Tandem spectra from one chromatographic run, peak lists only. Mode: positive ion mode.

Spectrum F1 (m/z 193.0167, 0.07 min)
193.0159 54
169.0346 62
167.0550 100
149.0594 53
149.0453 70
135.1165 58
133.1010 54
121.1015 53
119.0857 53
109.1015 77
109.0649 50
107.0857 88
105.0703 46
95.0859 48
93.0700 71
81.0702 95
79.0545 56
57.0705 63

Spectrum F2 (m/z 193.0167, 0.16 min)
193.0159 64
169.0346 40
167.0549 100
151.0234 44
149.0964 55
149.0587 50
149.0453 59
147.1167 66
121.1013 52
119.0848 45
109.0647 41
107.0857 78
105.0700 52
104.0705 45
95.0857 63
93.0700 82
81.0704 66
57.0704 42

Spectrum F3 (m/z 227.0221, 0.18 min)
225.1824 41
197.2317 29
171.1155 37
171.0815 41
145.1011 30
131.0853 46
116.1074 45
105.0699 34
95.0858 50
83.0860 45
69.0705 84
67.0551 36
57.0706 100
55.0550 74

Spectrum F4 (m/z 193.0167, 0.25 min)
193.0163 42
177.0914 38
169.0345 51
167.0555 100
149.0961 60
149.0455 46
147.1165 72
135.1167 61
135.0809 37
121.1011 71
119.0856 41
107.0858 94
105.0703 42
104.0711 57
95.0858 72
93.0703 75
81.0702 67
79.0548 38

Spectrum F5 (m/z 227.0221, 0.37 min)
188.8596 32
173.1313 39
135.1171 31
116.1072 50
105.0699 42
95.0856 36
89.0594 33
83.0860 55
81.0704 61
71.0860 67
69.0705 88
57.0705 100
57.0341 62
55.0550 38

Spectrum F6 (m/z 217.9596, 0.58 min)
217.9586 17
212.9543 8
203.1437 7
200.0532 17
198.0243 8
196.9407 13
195.9437 12
194.9435 100
176.9330 16
152.0318 4
119.0859 4
95.0857 4
91.0579 14
73.0473 17
57.0341 6

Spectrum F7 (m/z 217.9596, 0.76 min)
217.9598 21
212.9535 8
203.1426 9
200.0534 25
198.0229 4
196.9415 12
195.9433 12
194.9435 100
176.9324 18
152.0316 4
119.0859 4
107.0860 5
91.0581 11
90.9771 4
73.0474 13
57.0341 7

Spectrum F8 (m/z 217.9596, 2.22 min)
217.9589 20
212.9540 9
203.1431 5
200.0533 23
198.0236 6
196.9386 11
195.9435 18
194.9437 100
194.9235 5
176.9330 15
174.9852 7
152.0328 5
149.0950 5
145.1010 4
91.0577 11
90.9773 8
73.0474 12
57.0341 8

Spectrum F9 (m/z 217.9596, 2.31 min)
217.9592 22
212.9536 7
203.1430 8
200.0523 18
198.0236 5
196.9396 10
195.9436 14
194.9437 100
176.9323 17
174.9849 7
119.0856 6
105.0700 5
91.0577 11
90.9770 12
73.0475 7
69.0339 5
57.0341 6

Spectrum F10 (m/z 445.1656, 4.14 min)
445.1658 100
359.0266 5
331.1724 27
218.0390 20
91.0579 6
89.0601 4
76.0852 4
74.0971 15
73.0473 7

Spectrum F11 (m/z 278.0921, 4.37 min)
274.9173 5
266.9964 4
254.9104 6
243.1668 4
149.0228 6
139.0333 23
138.0394 5
137.0365 86
127.0342 5
125.0366 16
109.0232 31
107.0262 100
80.9483 13
74.0968 5
71.0495 5
64.9972 19
63.0003 73
59.0498 93

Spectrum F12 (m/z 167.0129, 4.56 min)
154.9696 4
146.9611 5
144.9610 9
139.9821 18
128.9511 6
116.9664 19
102.9706 11
84.9602 100
80.9457 5

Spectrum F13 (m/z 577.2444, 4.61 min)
577.2437 100
465.2487 8
464.2542 10
463.2508 23
186.8308 6

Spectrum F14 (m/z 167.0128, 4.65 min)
144.9612 9
139.9823 19
128.9509 7
116.9664 21
102.9707 12
93.0577 4
92.0498 4
84.9602 100
80.9454 4
57.0453 4

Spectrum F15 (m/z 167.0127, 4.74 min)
144.9610 8
139.9821 16
128.9506 7
116.9664 18
107.0858 4
102.9706 9
84.9602 100
80.9455 4

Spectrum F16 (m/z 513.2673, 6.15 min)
513.2668 100
441.2102 5
281.8821 6
260.1935 5
195.1523 6
134.1416 5
75.1035 5
74.0970 12
65.9369 5

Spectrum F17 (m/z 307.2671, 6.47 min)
74.0686 30
73.0654 100
59.0499 12
55.0550 13

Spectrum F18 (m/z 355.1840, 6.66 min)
290.7380 4
225.2006 6
200.0698 6
199.0691 100
177.8345 4
177.1260 5
138.0158 17
91.0576 9
90.9770 10
84.0425 5
74.0969 53
73.0473 9
70.0866 4
57.0705 5

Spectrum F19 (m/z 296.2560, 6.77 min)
296.2559 100
239.1745 6
218.0914 20
218.0654 19
217.0845 8
211.1497 6
183.0582 8
130.9357 7
119.0854 11
109.1020 8
107.0643 6
81.0705 9
74.0971 15

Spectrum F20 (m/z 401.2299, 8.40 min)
401.2291 100
303.3287 7
223.7425 6
90.9772 9
80.9484 10
74.0970 81
57.0706 7
51.0359 5

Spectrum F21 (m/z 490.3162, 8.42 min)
370.7826 5
218.0331 12
218.0076 18
115.0177 6
90.9770 8
74.0970 100
57.0707 7

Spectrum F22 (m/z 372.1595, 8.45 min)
299.0699 11
75.1003 4
74.0970 100
57.0706 13

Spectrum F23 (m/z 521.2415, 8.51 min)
462.2588 5
396.8739 4
303.3268 7
218.2651 10
75.1006 6
74.0970 100
57.0706 12

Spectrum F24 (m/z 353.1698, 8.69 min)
230.0830 11
229.0809 100
90.9768 5
74.0969 18
62.9824 30

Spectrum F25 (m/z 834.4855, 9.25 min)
739.5021 12
738.5043 44
737.5012 100
737.3560 7
464.6767 4
81.9424 4

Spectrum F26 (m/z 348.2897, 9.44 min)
348.2878 63
271.2412 12
192.1834 18
191.1794 100
149.1326 15
147.1170 14
135.1169 24
133.1010 11
123.1166 11
121.1013 25
109.1015 21
107.0856 14
100.0761 18
95.0859 28
93.0701 11
81.0704 16
74.0970 15
69.0703 11

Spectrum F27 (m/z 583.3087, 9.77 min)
583.3082 100
484.2599 12
483.2563 42
471.2461 4
470.2442 25
469.2406 89
383.2037 14
370.1915 11
369.1883 53
356.1751 8
355.1725 41
269.1358 6
255.1200 13
74.0970 44
57.0706 5

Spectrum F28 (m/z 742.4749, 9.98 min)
591.4309 6
590.4319 37
589.4283 100
74.0971 17

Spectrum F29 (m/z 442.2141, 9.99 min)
217.9458 8
90.9770 10
75.1003 5
74.0970 100
57.0706 15

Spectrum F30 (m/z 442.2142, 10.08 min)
174.1501 4
158.9636 4
90.9771 21
75.1003 6
74.0970 100
57.0705 15

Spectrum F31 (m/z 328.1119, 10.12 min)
328.1117 100
217.1383 1
82.0311 1
82.0250 1
74.0968 1
73.0290 1

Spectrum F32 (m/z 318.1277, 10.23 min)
318.1273 100
303.1045 1
301.1432 1
184.8892 3
95.0860 1

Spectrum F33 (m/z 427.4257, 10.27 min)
226.9515 14
158.9641 30
90.9771 58
75.1004 4
74.0970 100
57.0706 10

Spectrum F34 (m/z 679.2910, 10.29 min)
679.2909 100
580.2400 17
579.2383 47
566.2219 22
565.3027 11
565.2194 64
479.1853 9
465.2469 19
465.1717 28
452.2341 7
451.2307 24
365.1938 11
351.1771 32
337.1620 9
253.1943 7
237.1094 8
74.0970 98
57.0706 11

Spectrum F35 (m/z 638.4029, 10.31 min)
75.1004 4
74.0970 100
57.0706 11

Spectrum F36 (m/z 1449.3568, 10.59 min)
1449.3566 100
1042.0748 2
799.5845 1
566.6318 1
361.0257 2
303.3291 1
299.0610 2
287.0091 2
285.0115 2
218.8879 8
161.1587 1
161.1452 4
161.0346 4

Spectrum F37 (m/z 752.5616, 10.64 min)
236.1481 4
75.1003 4
74.0970 100
57.0706 15

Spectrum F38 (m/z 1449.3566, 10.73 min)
1449.3571 100
1435.3552 1
1434.3652 2
1031.3339 1
362.3245 1
357.0685 1
356.0673 2
303.3166 1
299.0636 1
286.0090 1
285.0101 1
225.0439 2
223.1161 1
217.9352 5
167.0572 1
161.1452 3
161.0342 5
116.1019 1

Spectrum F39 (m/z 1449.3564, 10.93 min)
1449.3573 100
1434.3517 2
362.0241 2
361.0277 2
359.0277 2
358.0709 2
357.0699 2
355.0701 2
301.0610 2
299.0625 3
286.0106 2
285.0098 3
226.9522 3
217.9484 4
217.9217 3
167.0555 3
161.1450 4
161.0340 5

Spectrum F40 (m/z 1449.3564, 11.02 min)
1449.3572 100
362.0266 1
361.0278 1
359.0278 1
358.0664 1
357.0708 2
355.0699 2
301.0591 2
300.0619 1
299.0616 2
287.0067 2
285.0094 2
226.9519 4
217.9445 4
217.9187 2
167.0558 2
161.1448 3
161.0341 4

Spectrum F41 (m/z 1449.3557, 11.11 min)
1449.3578 100
1434.3257 1
361.0295 2
357.0695 2
356.0710 2
355.0690 2
303.3257 1
301.0615 2
300.0636 2
287.0094 2
286.0102 2
285.0108 2
226.9518 2
225.0425 2
217.9291 5
161.1449 4
161.0341 5
158.9640 1

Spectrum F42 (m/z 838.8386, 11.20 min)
430.9121 4
362.9236 16
294.9373 5
227.9548 4
226.9777 4
226.9516 100
191.1791 4
158.9643 58
129.9878 7
90.9771 54
74.0971 68

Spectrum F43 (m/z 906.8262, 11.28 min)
430.9105 9
362.9271 23
303.3330 6
265.9610 4
227.9546 4
226.9515 100
158.9642 54
129.9867 6
90.9772 53
74.0971 51

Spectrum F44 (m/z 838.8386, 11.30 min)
430.9125 6
362.9269 19
227.9548 5
226.9514 100
158.9641 51
90.9771 55
74.0970 52

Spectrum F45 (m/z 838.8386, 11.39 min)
430.9122 6
362.9256 17
303.3151 5
294.9381 5
227.9546 5
226.9514 100
158.9640 56
90.9771 52
74.0970 33

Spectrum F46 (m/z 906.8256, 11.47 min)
430.9124 8
362.9261 20
294.9383 5
226.9513 100
217.2071 13
158.9640 46
90.9771 44
74.0969 31

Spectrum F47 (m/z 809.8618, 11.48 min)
265.9621 45
226.9512 31
197.9747 10
158.9643 27
129.9877 42
90.9772 31
87.0443 4
75.1003 5
74.0970 100
62.9823 5
59.0498 11
57.0706 12

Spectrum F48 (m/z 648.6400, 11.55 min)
575.5480 6
326.3226 5
325.3204 21
311.3054 20
309.2962 18
308.2938 73
307.3112 19
295.2815 19
294.2783 75
293.2950 22
226.9514 6
158.9645 5
90.9770 10
75.1003 5
74.0970 100
57.0705 13

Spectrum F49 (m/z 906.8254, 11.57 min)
430.9133 6
362.9270 19
294.9388 5
226.9512 100
217.9953 8
158.9640 52
90.9771 42
74.0970 27

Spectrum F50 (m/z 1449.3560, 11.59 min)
1449.3567 100
566.8931 2
430.9135 3
362.9263 3
359.0290 1
357.0696 1
356.0723 1
355.0707 2
303.3308 2
301.0606 2
299.0625 2
287.0074 2
285.0102 2
226.9511 10
167.0556 1
161.1455 4
161.0340 5
158.9644 3

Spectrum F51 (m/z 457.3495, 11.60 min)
457.3516 100
315.9132 3
184.8890 11
167.0942 3
129.9872 8
90.9766 7
80.9481 4
74.0971 26

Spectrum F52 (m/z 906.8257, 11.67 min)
430.9126 8
362.9256 22
294.9390 6
227.9549 4
226.9514 100
216.9742 7
158.9641 49
90.9771 41
74.0970 21

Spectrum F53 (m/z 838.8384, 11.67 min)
430.9150 5
362.9262 20
294.9393 6
227.9549 4
226.9514 100
158.9641 52
90.9771 48
74.0970 22

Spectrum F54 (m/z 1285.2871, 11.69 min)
1285.2893 100
469.9269 4
430.9146 4
401.9370 3
362.9271 6
361.0268 2
357.0678 2
303.3333 2
265.9622 13
226.9515 30
217.9240 11
167.0060 2
158.9639 9
143.0282 3
142.9173 3
129.9880 7
95.0857 2
90.9772 7

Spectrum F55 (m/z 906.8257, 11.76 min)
430.9134 7
362.9260 19
294.9400 5
226.9514 100
158.9641 46
90.9771 45
74.0970 15

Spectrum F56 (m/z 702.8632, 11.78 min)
362.9264 5
227.9550 4
226.9514 100
158.9641 63
90.9771 76
89.0601 8
74.0971 5

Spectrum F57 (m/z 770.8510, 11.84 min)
362.9263 10
226.9514 100
158.9641 60
105.0009 8
90.9771 67
74.0970 20
71.0861 4
57.0706 6

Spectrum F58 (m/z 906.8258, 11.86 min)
430.9140 7
362.9263 19
294.9393 5
226.9515 100
158.9641 48
90.9771 43
74.0971 17

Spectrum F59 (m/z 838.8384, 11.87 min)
430.9138 4
362.9256 17
294.9392 5
226.9514 100
158.9641 52
90.9771 49
74.0970 14

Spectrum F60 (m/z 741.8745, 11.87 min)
303.3470 10
266.9633 5
265.9623 88
226.9512 69
197.9755 19
191.1783 5
158.9642 49
129.9876 100
90.9771 73
74.0971 53
64.9779 4
62.9823 13
57.0705 10

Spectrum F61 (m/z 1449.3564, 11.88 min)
1449.3573 100
1434.3401 1
566.8923 2
498.9015 1
430.9151 4
362.9263 4
361.0276 2
357.0691 2
303.3277 1
300.0641 1
299.0629 1
287.0094 2
285.0105 2
226.9514 13
167.0560 1
161.1452 4
161.0342 5
158.9643 4

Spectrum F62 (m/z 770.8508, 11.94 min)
362.9265 9
227.9542 5
226.9514 100
158.9641 57
105.0009 5
90.9771 62
74.0970 13
57.0705 4

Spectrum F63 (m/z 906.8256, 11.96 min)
430.9129 7
362.9263 22
294.9391 7
227.9554 4
226.9513 100
158.9640 51
90.9771 45
74.0970 11

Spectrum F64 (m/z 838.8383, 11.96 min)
430.9143 5
362.9265 15
294.9384 5
226.9514 100
158.9641 52
90.9771 50
74.0971 12

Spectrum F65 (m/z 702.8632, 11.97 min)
362.9261 4
227.9548 4
226.9514 100
158.9641 63
90.9771 71
89.0601 6

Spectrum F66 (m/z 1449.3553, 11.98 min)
1449.3566 100
1434.3362 1
566.8898 2
498.9036 1
430.9134 5
362.9252 4
361.0276 2
359.0283 1
357.0685 2
299.0617 2
287.0072 2
285.0092 2
226.9514 13
217.9186 3
167.0560 1
161.1451 4
161.0342 5
158.9641 4

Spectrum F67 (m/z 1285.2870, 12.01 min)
1285.2881 100
469.9264 4
430.9151 5
401.9375 3
362.9264 6
357.0670 2
356.0742 2
294.9374 2
287.0080 2
265.9619 16
226.9513 27
197.9742 2
158.9639 11
143.0278 2
142.9160 3
129.9879 6
95.0856 2
90.9771 9

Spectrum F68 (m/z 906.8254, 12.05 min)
430.9131 7
362.9263 21
294.9390 5
227.9547 4
226.9513 100
158.9641 54
90.9771 46
74.0970 11

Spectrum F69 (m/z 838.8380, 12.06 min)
430.9140 6
362.9259 18
294.9378 6
226.9514 100
158.9640 51
90.9771 49
74.0970 14

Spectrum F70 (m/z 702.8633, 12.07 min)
362.9251 6
226.9513 100
158.9640 63
90.9771 76
89.0601 5

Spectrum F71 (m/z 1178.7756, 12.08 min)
566.8847 4
498.8999 7
430.9136 33
362.9261 30
294.9397 5
226.9514 100
216.9225 4
216.8962 6
158.9640 40
90.9771 28

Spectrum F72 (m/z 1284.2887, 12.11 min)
1284.2899 100
469.9248 5
430.9146 4
401.9381 4
362.9273 5
357.0664 6
355.0696 3
301.0610 4
299.0623 4
287.0098 3
285.0117 4
265.9629 13
226.9514 27
217.8658 5
158.9641 10
142.9158 4
129.9878 5
90.9771 8

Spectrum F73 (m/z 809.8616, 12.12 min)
665.2579 4
401.9345 5
362.9275 8
303.3487 5
303.3139 7
266.9661 8
265.9917 6
265.9617 96
226.9515 83
197.9749 23
191.1799 6
158.9642 56
129.9877 100
95.0860 4
90.9771 77
74.0971 54
62.9823 10
57.0705 9

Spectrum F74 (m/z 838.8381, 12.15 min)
430.9139 5
362.9260 18
294.9392 5
226.9514 100
158.9641 53
90.9771 50
74.0971 11

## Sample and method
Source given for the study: environmental samples
Mass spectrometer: Q Exactive HF
Preparation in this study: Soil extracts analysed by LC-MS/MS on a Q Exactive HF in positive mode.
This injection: material: forest soil; method: positive mode LC-MS/MS, Q Exactive HF; setting: forest
Study: Tuebingen Forest Soil Meta-Metabolome
